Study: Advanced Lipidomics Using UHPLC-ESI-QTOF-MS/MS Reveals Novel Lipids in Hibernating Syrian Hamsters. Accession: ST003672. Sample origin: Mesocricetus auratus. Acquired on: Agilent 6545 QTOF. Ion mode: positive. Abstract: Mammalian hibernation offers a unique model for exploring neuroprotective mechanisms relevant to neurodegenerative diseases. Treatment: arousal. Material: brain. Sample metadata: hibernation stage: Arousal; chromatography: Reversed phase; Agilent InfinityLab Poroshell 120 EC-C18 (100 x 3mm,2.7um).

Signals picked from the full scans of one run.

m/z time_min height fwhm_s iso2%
309.226 1.20 1.2e3 17 -
394.259 1.20 1.2e3 9 -
505.382 1.20 1.1e3 37 -
458.347 1.20 1.0e3 11 -
331.190 1.20 7.7e2 7 -
538.350 1.21 6.4e3 6 -
554.345 1.21 5.3e3 11 9
442.299 1.21 8.6e2 18 -
512.298 1.23 6.5e3 8 -
295.227 1.23 5.9e3 9 -
478.293 1.23 4.5e3 6 -
494.288 1.23 4.4e3 7 -
353.280 1.23 4.0e3 9 -
277.216 1.23 3.3e3 9 -
536.334 1.23 3.2e3 11 -
341.263 1.23 3.0e3 80 -
496.303 1.23 2.1e3 7 -
534.281 1.23 2.0e3 11 -
384.273 1.23 1.3e3 7 -
518.285 1.23 9.4e2 16 -
425.301 1.25 5.2e3 8 -
343.296 1.25 3.2e3 6 -
401.348 1.25 1.4e3 7 -
451.315 1.25 8.1e2 33 -
576.329 1.25 7.3e2 24 -
343.224 1.26 3.1e3 10 -
409.308 1.26 1.3e3 9 -
176.138 1.26 1.3e3 38 -
359.199 1.26 1.2e3 11 -
500.277 1.26 1.1e3 16 -
286.232 1.26 1.0e3 176 -
395.296 1.26 9.0e2 5 -
284.888 1.26 7.9e2 69 -
331.227 1.28 1.4e3 11 -
329.269 1.28 1.1e3 7 -
157.081 1.28 9.1e2 35 -
111.076 1.28 8.2e2 43 -
342.299 1.28 7.8e2 16 -
371.290 1.30 5.2e3 5 -
407.290 1.30 1.7e3 17 -
